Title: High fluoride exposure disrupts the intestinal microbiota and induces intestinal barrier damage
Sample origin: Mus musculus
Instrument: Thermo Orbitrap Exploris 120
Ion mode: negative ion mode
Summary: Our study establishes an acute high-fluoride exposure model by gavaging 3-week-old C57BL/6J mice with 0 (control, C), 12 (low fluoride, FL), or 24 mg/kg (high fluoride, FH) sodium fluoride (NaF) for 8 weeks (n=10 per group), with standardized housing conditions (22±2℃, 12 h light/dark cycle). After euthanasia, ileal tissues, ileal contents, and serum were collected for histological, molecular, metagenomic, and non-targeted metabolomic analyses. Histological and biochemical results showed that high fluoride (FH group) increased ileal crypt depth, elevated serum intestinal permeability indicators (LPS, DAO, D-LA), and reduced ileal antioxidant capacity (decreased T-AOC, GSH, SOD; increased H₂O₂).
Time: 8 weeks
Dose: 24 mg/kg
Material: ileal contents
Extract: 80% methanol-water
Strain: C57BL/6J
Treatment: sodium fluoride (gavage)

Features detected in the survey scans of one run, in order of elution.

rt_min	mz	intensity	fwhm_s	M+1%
3.74	944.3722	6.9e5	2	48
3.74	619.1113	4.9e5	2	39
3.74	409.1097	4.2e5	3	-
3.74	405.2114	1.3e6	2	24
3.74	547.2376	9.8e5	2	38
3.74	417.2115	5.3e5	3	-
3.75	669.2746	6.1e5	2	-
3.75	893.3532	5.6e5	1	91
3.75	361.1497	5.2e5	4	-
3.75	184.0974	4.6e5	2	-
3.75	524.2313	4.4e5	3	-
3.75	231.0769	1.1e6	2	17
3.75	242.1392	1.0e6	4	-
3.75	379.2116	1.0e6	3	-
3.75	962.3830	9.7e5	2	55
3.75	319.0844	4.7e5	3	-
3.76	553.1010	1.2e6	3	31
3.76	560.2652	9.3e5	2	62
3.76	469.2081	7.3e5	4	28
3.76	75.2563	6.5e5	3	-
3.76	463.0866	5.0e5	2	-
3.76	393.1185	4.5e5	3	-
3.76	695.2895	4.4e5	3	81
3.76	75.3120	4.3e5	2	-
3.76	700.3038	3.7e6	3	59
3.76	303.0899	6.4e5	4	-
3.76	389.1231	5.6e5	3	-
3.76	295.1020	4.6e5	5	-
3.76	533.2778	3.7e6	3	-
3.76	160.8415	1.4e6	8	-
3.76	472.2543	1.1e6	2	28
3.76	598.2649	6.8e5	3	42
3.76	672.2850	5.0e5	3	82
3.76	367.0848	4.7e5	3	-
3.76	132.5710	4.6e5	3	-
3.77	87.0086	1.9e6	20	-
3.77	498.2524	1.1e6	4	43
3.77	519.1132	7.5e5	2	29
3.77	75.2604	1.0e6	2	-
3.77	236.0922	6.3e5	2	-
